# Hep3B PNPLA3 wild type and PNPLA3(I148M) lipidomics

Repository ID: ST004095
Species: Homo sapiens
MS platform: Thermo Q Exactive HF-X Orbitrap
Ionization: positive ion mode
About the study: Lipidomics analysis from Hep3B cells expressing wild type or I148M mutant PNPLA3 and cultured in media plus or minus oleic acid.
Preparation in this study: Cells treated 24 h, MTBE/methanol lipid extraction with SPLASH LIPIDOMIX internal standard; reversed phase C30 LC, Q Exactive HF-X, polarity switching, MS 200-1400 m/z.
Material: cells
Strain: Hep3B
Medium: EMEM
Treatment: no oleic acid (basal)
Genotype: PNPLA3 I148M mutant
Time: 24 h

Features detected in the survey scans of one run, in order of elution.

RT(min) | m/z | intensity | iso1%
10.69 | 774.5268 | 1.7e6 | -
10.69 | 1468.1019 | 1.2e6 | -
10.71 | 667.6137 | 4.7e6 | -
10.71 | 661.5288 | 2.6e6 | -
10.71 | 1548.1200 | 1.4e6 | 98
10.72 | 776.5808 | 5.8e6 | 43
10.72 | 1409.1053 | 4.7e6 | 82
10.72 | 844.5258 | 4.5e6 | 34
10.72 | 665.6551 | 4.2e6 | 60
10.72 | 702.6524 | 3.9e6 | -
10.72 | 908.6159 | 3.9e6 | 67
10.72 | 1562.1148 | 2.1e6 | 85
10.72 | 729.6587 | 2.0e6 | -
10.72 | 850.6048 | 1.9e6 | -
10.72 | 201.6385 | 1.4e6 | -
10.72 | 1536.0970 | 1.4e6 | 63
10.72 | 201.6436 | 1.4e6 | -
10.72 | 558.4854 | 1.3e6 | -
10.72 | 365.3047 | 1.3e6 | -
10.72 | 201.8894 | 9.7e5 | -
10.73 | 799.9174 | 4.0e6 | -
10.73 | 813.3037 | 4.0e6 | -
10.73 | 800.9080 | 2.1e6 | -
10.73 | 814.3193 | 2.1e6 | -
10.73 | 1588.1298 | 2.0e6 | 107
10.76 | 854.5659 | 6.7e6 | 46
10.76 | 712.0572 | 4.9e6 | -
10.76 | 701.0832 | 4.8e6 | -
10.76 | 1638.1475 | 2.7e6 | 130
10.76 | 713.0730 | 2.3e6 | -
10.76 | 1516.1162 | 2.3e6 | -
10.76 | 702.0730 | 2.2e6 | -
10.76 | 1444.1757 | 1.7e6 | 106
10.76 | 1435.0523 | 1.6e6 | 110
10.78 | 858.6001 | 3.7e6 | 64
10.78 | 1488.1000 | 3.3e6 | 99
10.78 | 1462.0819 | 2.3e6 | 93
10.78 | 1486.0805 | 1.7e6 | -
10.79 | 760.6283 | 4.3e6 | 41
10.79 | 706.6529 | 2.8e6 | -
10.79 | 706.8959 | 2.4e6 | -
10.79 | 798.5276 | 2.1e6 | -
10.79 | 1450.0837 | 1.7e6 | -
10.81 | 737.6394 | 3.7e6 | -
10.81 | 1424.0628 | 2.9e6 | -
10.81 | 1434.0507 | 1.5e6 | -
10.82 | 744.4957 | 6.2e6 | 42
10.82 | 712.5453 | 2.2e6 | -
10.82 | 1081.2848 | 1.7e6 | 110
10.82 | 1487.0847 | 1.5e6 | -
10.84 | 835.5936 | 6.1e6 | 23
10.84 | 722.5534 | 2.7e6 | -
10.84 | 707.6565 | 1.1e6 | -
10.87 | 1571.0880 | 1.8e6 | -
10.87 | 1451.0873 | 1.7e6 | -
10.87 | 1474.0689 | 1.5e6 | -
10.88 | 1565.1332 | 3.4e6 | 56
10.88 | 1596.0995 | 1.7e6 | 81
10.90 | 820.5859 | 5.3e6 | 66
10.90 | 786.5025 | 4.5e6 | -
10.90 | 770.5078 | 4.1e6 | 61
10.90 | 601.5193 | 2.4e6 | -
10.91 | 682.5604 | 8.1e6 | 39
10.91 | 520.5088 | 3.4e6 | -
10.91 | 214.4664 | 2.9e6 | -
10.91 | 878.5730 | 2.4e6 | -
10.94 | 732.6740 | 4.2e6 | -
10.94 | 905.5955 | 2.2e6 | -
10.95 | 627.5338 | 2.9e6 | -
10.95 | 733.1891 | 2.0e6 | -
10.97 | 733.9198 | 2.0e6 | -
10.98 | 214.4694 | 4.9e6 | -
10.98 | 664.4911 | 3.3e6 | 55
11.00 | 1476.0936 | 3.3e6 | -
11.01 | 732.4322 | 4.8e6 | 54
11.01 | 1580.0684 | 4.3e6 | 123
11.01 | 732.6963 | 3.5e6 | 45
11.01 | 628.5393 | 1.8e6 | -
11.03 | 1548.0998 | 6.8e6 | 98
11.04 | 651.5349 | 8.1e6 | 48
11.04 | 732.4542 | 6.2e6 | -
11.04 | 1572.1020 | 5.2e6 | 100
11.06 | 911.5644 | 3.4e6 | -
11.06 | 1643.1120 | 2.3e6 | -
11.07 | 1489.1000 | 3.7e6 | -
11.07 | 732.7184 | 2.3e6 | -
11.07 | 1494.1285 | 2.0e6 | -
11.08 | 760.6161 | 1.8e6 | -
11.10 | 884.6152 | 5.2e6 | 42
11.10 | 812.5452 | 1.8e6 | -
11.11 | 738.3891 | 8.1e6 | -
11.11 | 726.7858 | 7.8e6 | -
11.11 | 804.5499 | 7.5e6 | 61
11.11 | 786.5788 | 4.9e6 | -
11.11 | 789.0127 | 4.7e6 | -
11.11 | 776.2046 | 4.6e6 | -
11.11 | 783.4877 | 3.8e6 | -
11.11 | 739.4025 | 3.4e6 | -
11.11 | 752.4945 | 2.6e6 | 59
11.11 | 777.1977 | 2.3e6 | -
11.14 | 752.5236 | 4.2e6 | 73
11.14 | 732.9345 | 2.1e6 | -
11.16 | 1590.1491 | 5.8e6 | 95
11.16 | 1567.1484 | 5.5e6 | -
11.16 | 1595.1087 | 3.7e6 | 84
11.16 | 1451.0797 | 2.3e6 | -
11.16 | 728.5243 | 1.8e6 | -
11.16 | 1621.1207 | 1.7e6 | -
11.16 | 1539.1159 | 1.7e6 | -
11.17 | 1619.1082 | 1.7e6 | -
11.17 | 745.5585 | 1.5e6 | -
11.19 | 732.1916 | 2.8e6 | -
11.19 | 1406.0193 | 2.4e6 | -
11.19 | 1646.1276 | 2.3e6 | -
11.19 | 717.5873 | 1.6e6 | -
11.20 | 812.5968 | 2.8e6 | -
11.20 | 820.5859 | 2.5e6 | -
11.20 | 1622.1283 | 1.6e6 | -
11.22 | 862.5583 | 3.7e6 | -
11.22 | 732.4104 | 2.7e6 | -
11.22 | 1616.1630 | 1.8e6 | 95
11.23 | 719.5322 | 4.3e6 | -
11.23 | 1569.0877 | 4.0e6 | 66
11.23 | 1430.0199 | 2.6e6 | 106
11.24 | 651.5350 | 7.0e6 | 52
11.24 | 882.5959 | 3.3e6 | -
11.24 | 830.5680 | 3.2e6 | 60
11.26 | 808.4956 | 3.1e6 | -
11.26 | 1552.0585 | 2.4e6 | 123
11.26 | 605.5409 | 2.3e6 | -
11.26 | 1594.1062 | 1.6e6 | -
11.26 | 738.5058 | 1.3e6 | -
11.29 | 1576.0529 | 5.4e6 | 106
11.29 | 842.5693 | 4.7e6 | 60
11.29 | 1604.0829 | 4.0e6 | -
11.29 | 506.4933 | 2.3e6 | -
11.29 | 214.4724 | 2.0e6 | -
11.30 | 1548.0999 | 6.8e6 | 92
11.32 | 1602.0749 | 2.6e6 | -
11.32 | 734.6643 | 1.7e6 | -
11.32 | 765.7266 | 1.3e6 | -
11.32 | 1593.1654 | 1.3e6 | -
11.32 | 302.7878 | 1.1e6 | -
11.33 | 1574.1142 | 2.4e6 | 126
11.34 | 759.6537 | 3.9e6 | -
11.34 | 758.4651 | 3.2e6 | -
11.36 | 1528.0529 | 2.9e6 | 95
11.37 | 1627.0796 | 5.7e6 | 99
11.37 | 551.5028 | 5.2e6 | 35
11.37 | 1603.0774 | 3.6e6 | -
11.37 | 1535.0792 | 3.2e6 | -
11.37 | 1619.1082 | 1.8e6 | 134
11.37 | 723.5636 | 1.1e6 | -
11.39 | 1645.1258 | 7.9e6 | 90
11.39 | 341.3047 | 2.8e6 | -
11.40 | 1791.1480 | 4.6e6 | 110
11.40 | 1671.1395 | 2.5e6 | -
11.40 | 1775.1269 | 1.9e6 | -
11.40 | 1650.0856 | 1.8e6 | -
11.40 | 302.7918 | 1.6e6 | -
11.42 | 909.5452 | 3.2e6 | 66
11.42 | 758.4425 | 2.1e6 | 84
11.42 | 758.1951 | 1.9e6 | 57
11.42 | 1536.0839 | 1.5e6 | -
11.42 | 802.6063 | 1.5e6 | -
11.43 | 778.5373 | 3.1e6 | 66
11.43 | 1515.0624 | 2.9e6 | -
11.43 | 758.7180 | 1.8e6 | -
11.43 | 1679.1094 | 1.4e6 | 114
11.45 | 1519.1399 | 2.7e6 | -
11.45 | 1672.1445 | 2.4e6 | -
11.45 | 750.5352 | 2.4e6 | -
11.45 | 760.3748 | 1.4e6 | -
11.45 | 339.2892 | 1.1e6 | -
11.45 | 1514.1145 | 9.7e5 | -
11.46 | 1558.0858 | 3.1e6 | 101
11.46 | 214.4709 | 2.9e6 | -
11.46 | 732.4761 | 2.3e6 | -
11.46 | 1530.0606 | 2.0e6 | -
11.48 | 765.5347 | 1.2e6 | -
11.49 | 930.6059 | 5.7e6 | 65
11.49 | 653.5489 | 4.5e6 | 46
11.49 | 1568.1608 | 3.6e6 | 87
11.49 | 913.5800 | 2.2e6 | -
11.49 | 1521.0888 | 1.4e6 | -
11.49 | 652.5381 | 1.3e6 | -
11.49 | 1592.1624 | 1.2e6 | -
11.50 | 752.5007 | 4.1e6 | -
11.50 | 778.1993 | 2.6e6 | -
11.50 | 765.7277 | 1.9e6 | -
11.50 | 753.4908 | 1.8e6 | -
11.50 | 850.5599 | 1.4e6 | -
11.50 | 738.3832 | 1.3e6 | -
11.50 | 1577.1318 | 1.2e6 | -
11.50 | 726.7929 | 1.2e6 | -
11.52 | 764.7111 | 3.9e6 | -
11.52 | 791.0462 | 3.1e6 | -
11.52 | 771.5144 | 8.2e5 | -
11.52 | 784.9964 | 7.8e5 | -
11.53 | 723.5104 | 2.9e6 | -
